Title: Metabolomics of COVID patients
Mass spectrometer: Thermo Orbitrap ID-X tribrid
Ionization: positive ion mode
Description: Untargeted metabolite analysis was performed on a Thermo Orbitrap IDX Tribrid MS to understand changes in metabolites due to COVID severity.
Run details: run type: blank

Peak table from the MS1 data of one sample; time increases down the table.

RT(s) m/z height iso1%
82 107.0494 1.2e6 -
85 121.0650 9.6e5 -
85 102.9705 2.3e6 -
85 90.9480 2.0e6 -
85 72.9374 1.2e6 -
86 145.9299 3.4e6 -
86 120.9432 1.6e6 -
86 107.0494 1.2e6 -
86 79.0215 6.8e5 -
86 122.9386 6.3e5 -
86 100.9323 2.2e5 -
87 107.9507 2.4e6 -
87 117.9350 2.9e6 -
88 131.0858 1.4e6 -
89 120.9432 1.6e6 -
89 76.9535 6.2e5 -
90 117.9351 2.8e6 -
90 107.0494 1.1e6 -
90 74.0967 9.8e5 -
90 91.0545 5.4e5 -
90 146.9377 1.1e6 3
92 107.9507 2.3e6 -
92 122.9386 6.2e5 -
92 79.0215 7.1e5 -
93 121.0650 9.1e5 -
94 102.9705 2.2e6 -
94 121.0650 9.6e5 -
95 74.0967 9.6e5 -
95 79.0215 6.8e5 -
95 202.8957 2.2e5 -
96 117.9350 3.1e6 -
96 107.0494 1.1e6 -
97 146.9377 1.1e6 2
97 218.8681 2.2e5 -
97 88.0760 7.9e5 -
97 122.9386 6.0e5 -
97 74.9531 5.5e5 -
97 166.9486 2.2e5 -
98 131.0857 1.3e6 -
98 79.0215 6.4e5 -
98 91.0545 5.5e5 -
98 84.9611 2.5e5 -
99 130.9654 1.9e6 -
100 107.9507 2.5e6 3
100 116.9664 4.8e5 -
101 91.0545 5.1e5 -
102 107.0494 1.1e6 -
102 121.0650 1.1e6 -
102 125.9612 2.2e5 -
102 102.9705 2.1e6 -
102 74.0967 9.4e5 -
102 122.9386 6.2e5 -
103 130.9654 1.8e6 -
103 158.0966 1.4e6 -
103 88.0760 8.1e5 -
103 116.9664 5.1e5 -
104 107.0494 1.1e6 -
104 91.0545 5.5e5 -
104 78.9489 2.2e5 -
105 117.9351 2.9e6 -
106 88.0760 7.4e5 5
107 121.0650 9.5e5 -
107 79.0215 6.9e5 -
109 122.9386 6.1e5 -
110 119.0857 3.4e6 -
110 159.9459 2.7e5 -
110 90.9479 1.9e6 -
110 72.9374 1.1e6 -
110 179.1067 3.1e5 -
110 76.9535 5.9e5 -
110 116.9664 5.4e5 -
111 102.9705 2.1e6 -
111 121.0649 9.2e5 -
112 175.0279 8.9e5 5
112 117.9350 2.9e6 -
112 90.9479 2.2e6 -
112 74.9531 6.2e5 -
112 189.9925 2.3e5 -
112 100.9322 2.3e5 -
113 171.9819 3.2e5 -
113 121.0649 8.7e5 -
113 179.1068 3.4e5 -
114 89.9401 1.3e6 -
114 122.9386 6.1e5 -
115 130.9654 1.9e6 -
115 120.9432 1.6e6 -
116 72.9374 1.2e6 -
116 166.9486 2.3e5 -
116 117.9350 3.0e6 -
116 107.9507 2.5e6 -
116 122.9386 6.3e5 -
117 102.9705 2.2e6 -
117 120.9432 1.5e6 -
117 121.0650 9.0e5 -
117 88.0760 8.7e5 -
118 135.0806 7.3e5 -
118 91.0545 5.2e5 -
119 119.0857 3.3e6 -
119 107.9507 2.5e6 -
119 72.9374 9.9e5 -
